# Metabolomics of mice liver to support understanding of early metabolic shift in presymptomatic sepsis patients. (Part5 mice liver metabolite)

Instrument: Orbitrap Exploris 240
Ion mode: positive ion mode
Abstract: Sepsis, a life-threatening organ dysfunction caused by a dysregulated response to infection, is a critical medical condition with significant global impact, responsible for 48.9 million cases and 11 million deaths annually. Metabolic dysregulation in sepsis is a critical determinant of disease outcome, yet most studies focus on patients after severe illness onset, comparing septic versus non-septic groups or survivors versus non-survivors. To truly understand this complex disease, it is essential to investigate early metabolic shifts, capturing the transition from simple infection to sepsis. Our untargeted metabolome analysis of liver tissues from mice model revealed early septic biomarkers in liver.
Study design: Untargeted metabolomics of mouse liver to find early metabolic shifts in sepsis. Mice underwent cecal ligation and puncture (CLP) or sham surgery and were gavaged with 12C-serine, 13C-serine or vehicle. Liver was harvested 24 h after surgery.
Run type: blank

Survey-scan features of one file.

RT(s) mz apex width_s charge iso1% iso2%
591 240.232 1.0e5 5 - - -
591 89.964 7.2e4 26 - - -
591 150.112 6.1e4 12 - - -
592 383.141 2.1e5 3 - - -
592 214.216 2.0e5 4 - - -
592 221.117 1.1e5 107 - - -
592 125.096 9.0e4 18 - - -
592 213.185 8.3e4 89 - - -
592 347.125 6.6e4 5 - - -
592 218.211 5.8e4 5 - - -
592 89.085 9.2e4 25 - - -
592 257.247 7.6e4 5 - - -
592 427.378 7.3e4 7 - - -
592 479.371 6.6e4 11 - - -
592 848.516 5.8e4 8 - - -
592 369.384 5.5e4 3 - - -
593 87.082 4.4e5 3 - - -
593 301.238 1.5e5 4 - - -
593 189.112 1.1e5 28 - - -
593 491.309 8.8e4 14 - - -
593 557.348 1.0e5 38 - - -
593 197.117 8.0e4 8 - - -
593 315.253 7.3e4 5 - - -
593 572.433 6.9e4 3 - - -
593 281.210 5.7e4 7 - - -
594 311.219 1.3e5 5 - - -
594 513.387 9.9e4 10 - - -
594 782.569 8.1e4 27 - - -
594 225.185 6.3e4 14 - - -
594 155.047 5.4e4 7 - - -
595 355.246 9.7e4 3 - - -
595 103.050 7.3e4 7 - - -
595 97.101 7.3e4 20 - - -
595 289.237 1.9e5 4 - - -
595 469.296 7.2e4 5 - - -
595 296.899 6.9e4 10 - - -
595 331.889 6.8e4 5 - - -
595 139.075 6.7e4 3 - - -
595 287.269 6.2e4 5 - - -
595 125.032 6.2e4 10 - - -
596 135.117 9.6e4 43 - - -
596 587.868 7.1e4 8 - - -
597 276.290 1.8e5 3 - - -
597 243.195 1.7e5 10 - - -
597 333.264 8.5e4 3 - - -
597 440.268 7.6e4 32 - - -
597 98.079 7.5e4 14 - - -
597 256.300 7.0e4 26 - - -
597 233.175 6.7e4 6 - - -
597 285.242 3.2e5 7 - - -
597 329.211 2.3e5 4 - - -
597 127.112 1.5e5 5 - - -
597 614.448 1.3e5 3 - - -
597 129.055 8.6e4 47 - - -
597 350.290 8.0e4 3 - - -
597 127.075 7.2e4 16 - - -
598 571.429 2.3e5 20 2 60 -
598 570.421 1.3e5 3 - - -
598 225.148 9.8e4 84 - - -
599 526.395 1.3e5 3 - - -
599 394.316 8.3e4 3 - - -
599 371.101 3.4e5 4 - - -
599 445.120 3.0e5 4 1 38 -
599 480.157 2.8e5 4 1 42 -
599 297.082 2.7e5 4 - - -
599 223.064 1.9e5 4 - - -
599 167.055 1.8e5 3 - - -
599 438.343 1.1e5 3 - - -
599 246.862 7.6e4 18 - - -
599 495.224 5.4e4 5 - - -
600 482.369 1.1e5 4 - - -
600 197.117 6.9e4 13 - - -
600 270.279 6.3e4 5 - - -
600 276.225 6.0e4 7 - - -
601 261.242 8.2e4 6 - - -
601 84.044 7.6e4 68 - - -
601 193.970 7.4e4 11 - - -
601 804.489 7.2e4 23 - - -
601 253.143 6.6e4 22 - - -
601 143.070 6.2e4 3 - - -
601 297.279 9.1e4 26 - - -
601 315.134 8.4e4 16 - - -
601 327.078 8.3e4 47 - - -
601 397.272 7.5e4 51 - - -
601 113.096 6.9e4 5 - - -
601 564.359 6.3e4 6 - - -
601 289.274 5.5e4 4 - - -
601 96.044 5.4e4 5 - - -
602 549.416 2.3e5 18 2 58 -
602 358.241 1.5e5 7 - - -
602 359.243 1.1e5 40 - - -
602 491.374 1.1e5 9 - - -
602 277.180 9.1e4 50 - - -
602 174.962 8.1e4 22 - - -
602 361.222 7.6e4 4 - - -
602 325.235 7.5e4 3 - - -
602 244.191 7.5e4 30 - - -
602 237.185 7.1e4 21 - - -
602 152.969 6.7e4 16 - - -
602 467.301 5.8e4 6 - - -
